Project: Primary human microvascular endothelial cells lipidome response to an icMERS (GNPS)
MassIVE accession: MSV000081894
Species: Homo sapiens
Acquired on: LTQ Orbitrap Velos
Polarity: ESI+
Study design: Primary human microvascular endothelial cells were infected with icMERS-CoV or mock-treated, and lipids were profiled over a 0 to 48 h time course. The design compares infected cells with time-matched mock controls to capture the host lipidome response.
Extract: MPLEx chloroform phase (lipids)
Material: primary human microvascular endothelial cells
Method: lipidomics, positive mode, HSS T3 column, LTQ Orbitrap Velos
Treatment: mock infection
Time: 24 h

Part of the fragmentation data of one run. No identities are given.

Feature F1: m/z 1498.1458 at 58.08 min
strong (>30%): 723.6827 748.0179 748.7704 749.5061 750.6292 777.6863 653.5271 775.7449 1459.0608
medium (5-30%): 1439.3188 764.7772 776.7365 629.7279 724.6887 1137.7811 751.7113 933.7042 1126.1331 763.9021 605.2094 730.3289 918.2112

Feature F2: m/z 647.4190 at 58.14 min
strong (>30%): 591.3571 535.2946 647.4193 479.2323
medium (5-30%): 423.1701

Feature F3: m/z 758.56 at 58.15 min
strong (>30%): 184.0728 617.5480
medium (5-30%): 294.3144

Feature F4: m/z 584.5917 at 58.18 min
strong (>30%): 566.6024 296.3193
medium (5-30%): 482.5211 468.5172 454.4236 496.5197 510.5348 524.5610 538.5689 408.5038 284.2970 299.3144 440.4391 464.5650 436.4976 450.5085 422.5144
weak (<5%): 548.5904 312.3200 528.3919 522.6011 394.4701

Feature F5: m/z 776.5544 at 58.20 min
strong (>30%): 392.3301 385.3271
medium (5-30%): 758.6486
weak (<5%): 635.5808

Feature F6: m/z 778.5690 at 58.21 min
strong (>30%): 390.3106 389.4781
medium (5-30%): 760.6787 393.3165 392.3296 637.6199 394.3389

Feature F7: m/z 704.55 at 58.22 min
strong (>30%): 311.2933 227.1998 184.0728 340.2912 255.2310 283.2623 341.2945 339.2882
medium (5-30%): 314.2761 313.2733 315.2787 365.2628 266.2839
weak (<5%): 95.0850 267.2876 366.2679

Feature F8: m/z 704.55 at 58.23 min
strong (>30%): 365.2864 563.5493 364.3216 391.2952 366.2627 686.6062 392.2846 390.2955
medium (5-30%): 340.2984 311.2976 341.3029 339.3058 227.2094 314.2844 685.7593 283.2925 184.0697 313.2932 255.2665 315.2646

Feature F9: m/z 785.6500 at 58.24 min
strong (>30%): 184.1127
medium (5-30%): 726.5195 767.6731 725.5392

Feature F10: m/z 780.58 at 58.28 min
strong (>30%): 391.3018 390.3453 639.6153 392.2563
medium (5-30%): 762.6418 389.4446 761.6965

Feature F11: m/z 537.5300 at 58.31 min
strong (>30%): 281.3351 299.3115
medium (5-30%): 519.6706 282.2396 309.3519 253.2890

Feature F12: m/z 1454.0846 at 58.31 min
strong (>30%): 184.0728
medium (5-30%): 389.3034 339.2870 313.2716 266.2847 124.9993 95.0854 364.2585 1427.2413 308.2091 287.7711 754.7838 1286.4760 279.2701 506.2086 446.2269 669.3271
weak (<5%): 250.1063 923.1393 895.1076 337.3791 130.9821

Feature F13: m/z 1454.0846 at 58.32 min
strong (>30%): 752.6115
medium (5-30%): 702.5854 364.3005 389.3234 924.8622 611.5972 390.3069 975.0132 561.5948 1000.9730
weak (<5%): 734.7402

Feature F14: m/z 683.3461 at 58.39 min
strong (>30%): 666.3693 309.2672 665.7522 339.9830
medium (5-30%): 627.4717 291.2983 664.8610

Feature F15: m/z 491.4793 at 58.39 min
strong (>30%): 113.0592 109.1007 123.1164 137.1321 151.1476 95.0849 491.4774 155.1063 137.0957 165.1633 97.1006 151.1113 127.0749 123.0800
medium (5-30%): 111.1163 222.1483 179.1425 169.1219 165.1267 473.4697 141.0906 179.1787

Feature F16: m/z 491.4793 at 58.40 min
strong (>30%): 473.4770
medium (5-30%): 309.2877 323.2899 281.1932 407.3686 351.3907 365.3164 267.2177 295.2677 474.3928 337.3120 253.2461 393.3539 379.3526 435.5054 225.1590 239.1553 211.1365 421.4145 197.1717 151.1663 455.4642

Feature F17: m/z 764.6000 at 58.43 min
strong (>30%): 184.0482
medium (5-30%): 185.0640 186.0682

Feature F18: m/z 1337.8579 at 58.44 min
strong (>30%): 1320.1012 772.8430 770.8652 1116.9857 1134.9540
medium (5-30%): 796.8484 786.9262 954.8494 1288.5908 630.6651 1175.8445 771.8488 973.0349 971.6779 800.7465 679.9203 798.9050 851.9280 811.0685 648.4680 753.8319 976.9810

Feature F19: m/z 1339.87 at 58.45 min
strong (>30%): 772.7111
medium (5-30%): 955.9079 773.7757 788.7819 774.6699 1136.7042 771.8569 956.8888 746.7482 1227.1343 1118.8010 762.7322 900.9931 565.7617 899.6972
weak (<5%): 760.7518 975.2209 587.3286

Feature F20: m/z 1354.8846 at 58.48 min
strong (>30%): 788.6560 789.6449
medium (5-30%): 566.6904 786.7303 770.7374 787.6740
weak (<5%): 771.7189 746.6926

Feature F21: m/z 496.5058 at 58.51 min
strong (>30%): 461.4968 479.4654
medium (5-30%): 478.5191 443.4471 167.1313 422.4608 123.0735

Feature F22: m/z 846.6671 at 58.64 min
strong (>30%): 705.6127 661.6588 184.0356
medium (5-30%): 788.6346 787.6761
weak (<5%): 660.7239

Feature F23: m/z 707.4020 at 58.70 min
strong (>30%): 351.3582 690.3614 321.9913
medium (5-30%): 333.3236 689.1456
weak (<5%): 184.0744 566.5911

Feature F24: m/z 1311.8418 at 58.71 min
strong (>30%): 746.7057 788.7655
medium (5-30%): 772.7720 1293.9695 1090.8547 566.7257 946.9055 604.6920 1108.8983
weak (<5%): 796.7522 524.5974

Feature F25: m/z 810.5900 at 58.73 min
strong (>30%): 184.0728 627.5297 146.9813
medium (5-30%): 751.5218 810.5952 605.5485

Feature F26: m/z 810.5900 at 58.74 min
strong (>30%): 751.5576
medium (5-30%): 627.5742 184.0547 440.4929

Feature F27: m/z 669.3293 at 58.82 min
strong (>30%): 613.5227 652.1085 295.2921
medium (5-30%): 650.7468 340.0224 557.5411

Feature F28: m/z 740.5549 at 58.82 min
strong (>30%): 377.3035 370.4032
medium (5-30%): 363.2884 364.2597 371.4066 266.2833 95.0849 391.3193
weak (<5%): 378.2755 121.1006 93.0694

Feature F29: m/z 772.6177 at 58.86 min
strong (>30%): 184.0308 631.5830
medium (5-30%): 630.6032
weak (<5%): 629.6196

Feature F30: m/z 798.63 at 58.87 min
strong (>30%): 184.0942
medium (5-30%): 657.6368 185.0477

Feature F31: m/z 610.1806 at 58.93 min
strong (>30%): 355.0690 221.0837
medium (5-30%): 285.0088 281.0503 400.9834 149.0444 266.9982 299.0609 239.0943 415.0355 147.0652
weak (<5%): 418.9940 344.9756

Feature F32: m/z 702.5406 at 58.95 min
strong (>30%): 364.2854 390.3080 392.2984 684.5818
medium (5-30%): 339.3078 313.2928 311.2932

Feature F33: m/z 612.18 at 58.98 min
strong (>30%): 357.0665 355.0690 221.0835 356.0695
medium (5-30%): 149.0444 402.9810 285.0088 281.0501 223.0802 287.0057 264.2676 283.0471 417.0338 299.0607 266.9978 222.0843 239.0939 301.0581 282.0505 286.0088 268.9957 147.0649

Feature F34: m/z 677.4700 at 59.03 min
strong (>30%): 565.3423 621.4045
medium (5-30%): 509.2795 677.4669

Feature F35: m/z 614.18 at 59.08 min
strong (>30%): 357.0663 359.0638 358.0664
medium (5-30%): 223.0802 221.0835 287.0060 283.0468 356.0688 149.0443 355.0696 404.9787 222.0840 301.0585 402.9795 151.0413 285.0085 419.0309 281.0490 268.9952 286.0086 417.0325 288.0068

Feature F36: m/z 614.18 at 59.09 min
strong (>30%): 357.0716 359.0728 358.0794
medium (5-30%): 356.0879 355.0718 581.0971 597.1876 373.0922 223.1277
weak (<5%): 283.0312

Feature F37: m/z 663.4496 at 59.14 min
strong (>30%): 495.2640 551.3270
medium (5-30%): 607.3893 439.2018

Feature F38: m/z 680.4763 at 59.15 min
strong (>30%): 663.6211
medium (5-30%): 662.9113 624.6108 623.5756

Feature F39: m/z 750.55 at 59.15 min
strong (>30%): 609.7272 390.3678 364.4094 707.6259 663.5269
medium (5-30%): 607.6791 608.7161 732.7374 361.4158 184.1375 387.4283 606.6227 652.7311 733.7224 664.6272 731.9832
weak (<5%): 715.0010 565.6223

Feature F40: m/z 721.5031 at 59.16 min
strong (>30%): 184.0727
medium (5-30%): 185.0762 581.5405 551.3254

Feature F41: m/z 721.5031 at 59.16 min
strong (>30%): 581.5919 184.0580 580.5468 663.5517
medium (5-30%): 579.6349 185.2028

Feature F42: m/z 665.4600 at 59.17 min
strong (>30%): 609.4109
medium (5-30%): 608.5176 553.3666 552.4180

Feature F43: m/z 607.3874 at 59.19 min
strong (>30%): 495.2641 439.2018
medium (5-30%): 551.3274 383.1396

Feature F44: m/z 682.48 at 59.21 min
strong (>30%): 665.6237 664.8344
medium (5-30%): 626.5844 646.8794 549.5834 674.3679 437.4615 619.8581 352.3963 592.6396 647.7412 673.5739 622.6001 514.5217 535.1350 550.7723 628.8009 524.5922 650.8024 538.9507 423.0676
weak (<5%): 629.6663

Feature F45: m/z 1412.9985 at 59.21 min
strong (>30%): 788.5245
medium (5-30%): 790.7445 1188.0677 762.7391 1279.0527 1033.9259 789.7863 1313.9937 609.6277 881.5345 895.5862 773.8540 722.7148
weak (<5%): 855.8105 1116.9415 615.7015 1315.9917

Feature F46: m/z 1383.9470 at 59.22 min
strong (>30%): 1020.8002 1182.7958
medium (5-30%): 816.7596 902.6136 788.6697 815.7438 774.4036 730.1022 817.8160 1367.8838 1186.8534
weak (<5%): 1366.9634 516.4161 973.7587 587.7374

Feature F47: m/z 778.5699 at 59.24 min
strong (>30%): 392.3577 387.3350
medium (5-30%): 418.3350 760.6873 637.6566
weak (<5%): 361.3145

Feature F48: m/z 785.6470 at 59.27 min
strong (>30%): 184.0766
medium (5-30%): 767.7170 644.6637

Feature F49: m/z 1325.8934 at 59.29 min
strong (>30%): 663.5724 664.5497 607.4322 495.2846
medium (5-30%): 608.4847 551.3681 552.3690 496.3118 439.2997

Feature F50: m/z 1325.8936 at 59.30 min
strong (>30%): 663.4670 607.3762
medium (5-30%): 495.2329 551.3068 439.1955

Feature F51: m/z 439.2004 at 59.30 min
strong (>30%): 327.0772 383.1397 439.2022
medium (5-30%): 384.1430 328.0808

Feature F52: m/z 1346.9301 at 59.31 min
strong (>30%): 1143.8046 657.6295 981.7953
medium (5-30%): 1143.0654 639.7875 980.7728 656.8578 861.0377 1021.7990 638.7190 640.5920 1330.0020 622.6799 820.0963 1312.1302 588.3458
weak (<5%): 711.3263 798.0149 1204.9613 783.5735

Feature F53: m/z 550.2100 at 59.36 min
strong (>30%): 221.0836 295.1019 225.0423
medium (5-30%): 239.0941 149.0443 281.0502 369.1205 299.0607 265.2708 264.2677 207.0316 355.0690 147.0650

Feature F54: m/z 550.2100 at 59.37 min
strong (>30%): 533.1190 221.1276
medium (5-30%): 369.1293 443.1275 295.1053 531.5604
weak (<5%): 264.2999

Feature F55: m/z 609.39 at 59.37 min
strong (>30%): 497.2701 496.2674
medium (5-30%): 441.2077 440.2047 553.3328 495.2636
weak (<5%): 439.2000

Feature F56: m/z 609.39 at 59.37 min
strong (>30%): 553.3872
medium (5-30%): 552.4808 355.1084 497.3091

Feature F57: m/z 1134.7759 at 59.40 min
strong (>30%): 1116.7799 630.6268
medium (5-30%): 972.8671 648.6515 954.8168 792.7495
weak (<5%): 612.6303

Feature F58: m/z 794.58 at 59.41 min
strong (>30%): 184.0728
medium (5-30%): 653.5466 132.1379
weak (<5%): 164.0078

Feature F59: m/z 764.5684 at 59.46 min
strong (>30%): 184.0633 579.5491 404.3903
medium (5-30%): 185.1622 361.4075 584.6777 663.5413 746.6680 186.1023
weak (<5%): 378.4014

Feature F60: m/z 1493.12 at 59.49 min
strong (>30%): 605.5880 606.6165 746.5723 747.5974
